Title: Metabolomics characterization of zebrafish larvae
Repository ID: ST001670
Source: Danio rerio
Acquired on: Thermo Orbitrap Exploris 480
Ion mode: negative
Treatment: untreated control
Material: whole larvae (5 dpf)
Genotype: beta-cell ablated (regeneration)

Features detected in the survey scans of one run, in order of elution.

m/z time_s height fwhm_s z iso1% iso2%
240.045 146 1.1e5 5 - - -
444.275 146 1.1e5 7 - - -
253.075 146 9.7e4 5 - - -
771.518 146 6.2e4 7 - - -
561.379 146 6.2e4 3 - - -
308.154 146 6.5e5 7 1 13 -
154.991 146 3.2e5 5 - - -
223.076 146 1.4e5 3 - - -
278.107 146 1.4e5 7 - - -
444.080 146 1.3e5 5 - - -
156.987 146 1.1e5 4 - - -
830.497 146 1.0e5 5 - - -
313.011 146 1.0e5 5 - - -
327.959 146 1.0e5 5 - - -
229.181 146 1.0e5 7 - - -
333.207 146 8.0e4 17 - - -
209.082 146 6.7e4 4 - - -
127.001 147 5.4e5 5 - - -
227.092 147 4.8e5 5 - - -
133.992 147 4.5e5 5 - - -
146.025 147 3.5e5 5 - - -
425.182 147 2.0e5 6 - - -
422.076 147 1.3e5 5 - - -
149.994 147 8.3e4 16 - - -
206.155 148 1.3e5 5 - - -
279.042 148 1.3e5 5 - - -
489.193 148 1.0e5 7 - - -
214.988 148 6.6e4 5 - - -
311.071 149 6.7e5 5 1 18 -
88.004 149 4.0e5 17 - - -
281.060 149 3.4e5 4 - - -
362.164 149 3.3e5 3 - - -
281.096 149 1.8e5 4 - - -
334.133 149 1.4e5 9 - - -
780.482 149 1.2e5 8 1 53 -
395.207 149 1.2e5 5 - - -
201.113 149 1.2e5 6 - - -
254.096 149 9.3e4 4 - - -
770.626 149 9.3e4 10 - - -
284.035 149 9.0e4 9 - - -
270.252 149 8.2e4 12 - - -
315.099 149 6.2e4 4 - - -
498.289 149 3.0e5 4 1 36 -
407.274 149 2.5e5 6 1 25 -
163.986 149 1.8e5 5 - - -
211.055 149 1.5e5 6 - - -
373.187 149 1.3e5 10 - - -
433.289 149 1.3e5 3 - - -
327.218 149 8.6e4 26 - - -
132.900 149 7.8e4 6 - - -
248.080 149 6.3e4 18 - - -
214.029 150 6.6e5 6 1 7 9
152.033 150 6.0e5 6 1 9 57
152.030 150 4.3e5 7 1 13 -
833.517 150 3.9e5 9 - - -
92.051 150 2.4e5 4 - - -
250.959 150 2.3e5 5 - - -
272.060 150 2.2e5 4 - - -
118.043 150 2.1e5 5 - - -
363.991 150 2.1e5 4 1 26 -
505.187 150 2.1e5 5 1 28 -
215.165 150 1.8e5 5 - - -
343.213 150 1.6e5 6 - - -
340.104 150 1.2e5 8 - - -
317.160 150 1.0e5 7 - - -
199.035 150 9.1e4 6 - - -
519.202 150 8.9e4 5 - - -
521.218 150 8.1e4 5 - - -
156.895 150 6.6e4 20 - - -
357.222 150 6.5e4 5 - - -
409.236 150 6.3e4 7 - - -
104.025 151 4.1e5 109 - - -
255.081 151 2.8e5 8 - - -
102.010 151 2.7e5 6 - - -
360.149 151 1.5e5 7 - - -
270.207 151 1.3e5 6 - - -
80.002 151 1.1e5 12 - - -
198.034 151 1.0e5 7 - - -
83.025 151 1.0e5 13 - - -
134.865 151 9.6e4 10 - - -
94.005 151 7.9e4 49 - - -
211.098 151 2.9e5 5 - - -
666.086 151 1.6e5 31 - - -
93.021 151 1.6e5 11 - - -
230.983 151 1.3e5 7 - - -
302.070 152 2.4e5 5 - - -
168.103 152 2.3e5 4 - - -
173.118 152 1.6e5 5 - - -
425.167 152 1.4e5 3 - - -
288.128 152 1.2e5 5 - - -
97.947 152 1.1e5 5 - - -
790.502 152 8.4e4 7 - - -
89.612 152 7.1e4 7 - - -
241.964 152 6.8e4 10 - - -
96.960 152 6.5e4 13 - - -
271.192 153 2.7e5 5 1 20 -
198.042 153 1.7e5 8 - - -
92.051 153 1.6e5 3 - - -
408.177 153 1.0e5 3 - - -
329.176 153 9.0e4 5 - - -
405.178 153 8.3e4 6 - - -
136.991 153 6.8e4 5 - - -
197.118 153 6.7e4 6 - - -
356.074 153 4.7e5 4 1 11 -
362.172 153 3.0e5 5 - - -
322.978 153 1.6e5 4 - - -
221.039 153 1.6e5 6 - - -
97.948 153 1.4e5 3 - - -
510.068 153 1.2e5 3 - - -
259.155 153 1.0e5 3 - - -
368.175 153 8.0e4 7 - - -
306.102 153 7.8e4 6 - - -
400.921 153 7.3e4 3 - - -
227.202 153 6.9e4 3 - - -
808.509 154 4.4e5 12 1 37 -
292.122 154 3.2e5 7 1 21 -
772.633 154 3.0e5 12 - - -
435.305 154 3.0e5 7 1 34 -
267.081 154 2.9e5 4 - - -
820.513 154 2.6e5 10 1 47 -
771.631 154 1.6e5 11 - - -
163.076 154 1.5e5 4 - - -
258.992 154 1.1e5 6 - - -
98.059 154 7.5e4 5 - - -
243.200 154 7.5e4 3 - - -
304.159 154 7.1e4 5 - - -
297.280 154 6.9e4 11 - - -
374.164 154 6.8e4 4 - - -
194.906 154 6.5e4 32 - - -
262.076 155 5.9e5 5 - - -
309.171 155 5.1e5 5 1 18 -
869.517 155 3.5e5 7 1 43 -
269.082 155 2.8e5 4 - - -
120.057 155 2.2e5 5 - - -
238.076 155 2.2e5 6 - - -
161.489 155 1.5e5 5 - - -
436.216 155 9.0e4 7 - - -
372.276 155 8.5e4 11 - - -
236.106 155 7.4e4 5 - - -
314.079 155 7.3e4 9 - - -
202.090 155 6.1e4 4 - - -
185.118 155 1.8e5 9 - - -
209.046 155 1.7e5 7 - - -
256.192 155 7.6e4 4 - - -
146.035 155 6.2e4 21 - - -
127.897 155 6.0e4 7 - - -
398.076 156 4.2e5 5 1 19 -
89.024 156 3.5e5 3 - - -
120.032 156 2.6e5 11 - - -
273.008 156 1.2e5 5 - - -
181.051 156 7.6e4 7 - - -
273.065 156 7.3e4 4 - - -
224.028 156 6.3e4 9 - - -
123.902 157 3.2e5 7 - - -
223.798 157 2.8e5 7 - - -
222.023 157 2.6e5 6 - - -
397.187 157 2.5e5 6 1 31 -
221.800 157 1.9e5 7 - - -
201.150 157 1.8e5 4 - - -
225.796 157 1.5e5 7 - - -
304.117 157 1.3e5 6 2 41 -
239.966 157 1.1e5 11 - - -
337.035 157 9.7e4 5 - - -
446.201 157 7.5e4 11 - - -
396.061 157 7.5e4 3 - - -
237.090 157 6.9e4 5 - - -
227.794 157 6.1e4 3 - - -
379.015 157 6.7e5 4 1 13 -
857.516 157 6.5e5 9 - - -
202.546 157 5.4e5 5 2 22 -
446.096 157 3.8e5 5 1 22 -
375.039 157 3.3e5 5 1 19 -
313.079 157 3.1e5 10 - - -
213.113 157 2.3e5 7 - - -
115.076 157 1.7e5 5 - - -
214.833 157 1.6e5 5 - - -
132.868 157 1.4e5 10 - - -
454.103 157 1.2e5 4 - - -
181.062 157 1.2e5 5 - - -
545.279 157 1.2e5 9 - - -
406.100 157 8.5e4 7 - - -
312.987 157 8.3e4 5 - - -
178.033 157 8.2e4 9 - - -
195.078 157 6.7e4 5 - - -
101.061 157 5.9e4 3 - - -
117.019 158 5.0e5 7 - - -
89.024 158 4.7e5 8 - - -
71.014 158 1.6e5 7 - - -
159.030 158 1.5e5 7 - - -
212.835 158 1.4e5 5 - - -
164.047 158 1.3e5 5 - - -
122.976 158 1.1e5 17 - - -
398.291 158 6.0e4 8 - - -
257.176 159 4.3e5 5 - - -
78.919 159 3.7e5 3 - - -
161.009 159 2.8e5 9 - - -
227.129 159 2.5e5 9 1 21 -
114.936 159 2.3e5 12 - - -
190.007 159 1.0e5 8 - - -
265.750 159 1.0e5 3 - - -
